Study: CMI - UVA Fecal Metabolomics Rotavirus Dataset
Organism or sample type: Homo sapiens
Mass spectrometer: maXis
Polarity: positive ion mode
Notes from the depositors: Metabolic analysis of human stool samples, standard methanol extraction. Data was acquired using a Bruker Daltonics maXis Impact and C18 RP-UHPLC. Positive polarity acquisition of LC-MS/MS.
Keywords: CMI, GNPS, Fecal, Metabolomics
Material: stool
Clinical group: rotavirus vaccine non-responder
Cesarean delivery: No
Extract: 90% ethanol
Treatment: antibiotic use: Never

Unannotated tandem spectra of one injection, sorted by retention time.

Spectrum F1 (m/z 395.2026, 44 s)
strong (>30%): 210.074 230.140 311.162 359.184
medium (5-30%): 96.046 150.057 164.113 178.049 198.074 212.038 233.157 238.071 341.168 348.079 358.167 360.192 376.128 377.187

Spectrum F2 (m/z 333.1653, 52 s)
strong (>30%): 149.060 281.151
medium (5-30%): 95.050 105.034 116.072 145.074 150.060 187.110 200.130 279.135 297.146 299.165 317.176
weak (<5%): 138.094

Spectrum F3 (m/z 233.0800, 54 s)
strong (>30%): 233.080
medium (5-30%): 109.102 116.963 125.986 134.976 143.996 144.957 149.135 157.994 162.970 181.052 186.079 190.966 190.998 193.042 206.089 208.974 223.053

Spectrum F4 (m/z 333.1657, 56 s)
strong (>30%): 149.060
medium (5-30%): 105.032 150.065 164.107 172.098 200.131 279.137 281.152 282.156 297.142 299.163 317.171

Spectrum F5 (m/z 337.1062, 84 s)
strong (>30%): 337.110
medium (5-30%): 86.095 96.047 136.073 146.995 166.059 200.134 203.139 235.072 250.953 255.034 267.039 281.152 283.135 297.175 317.182 335.150 335.205

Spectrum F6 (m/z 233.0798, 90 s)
strong (>30%): 233.082
medium (5-30%): 84.960 112.072 112.993 118.977 125.989 143.998 144.964 149.009 151.040 162.968 176.976 178.018 183.015 187.144 190.987 214.151 215.152

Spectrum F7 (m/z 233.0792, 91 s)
strong (>30%): 233.082
medium (5-30%): 84.044 84.959 105.034 126.053 143.998 144.960 157.961 162.008 162.967 163.014 163.970 168.145 174.076 180.980 207.016 208.971 214.144

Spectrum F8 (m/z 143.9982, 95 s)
strong (>30%): 84.959
medium (5-30%): 79.056 85.028 99.050 100.968 101.058 102.969 112.029 114.965 118.060 118.942 123.015 125.063 125.987 126.043 126.997 128.076 138.990

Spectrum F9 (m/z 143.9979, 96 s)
strong (>30%): 84.959
medium (5-30%): 82.065 87.030 99.042 99.064 99.934 102.972 105.040 109.098 116.969 118.047 120.045 120.980 125.985 127.045 127.077 128.988 142.155

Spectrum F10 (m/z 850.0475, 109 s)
strong (>30%): 808.004
medium (5-30%): 183.955 227.930 228.914 245.940 319.938 543.957 675.933 675.991 790.982 809.000
weak (<5%): 151.006 446.047 563.971 685.087 696.000 850.054

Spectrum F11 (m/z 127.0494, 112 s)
strong (>30%): 84.962 127.047
medium (5-30%): 80.995 82.067 83.049 85.026 87.037 97.063 98.992 101.059 102.974 104.935 105.059 108.040 109.028 109.055 110.021
weak (<5%): 105.108

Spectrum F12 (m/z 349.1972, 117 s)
strong (>30%): 83.052 86.096 150.091 186.113 201.129 267.135 295.165 297.146 311.174 313.182 315.154 349.195
medium (5-30%): 108.048 207.032 296.174 314.165 315.183 331.183
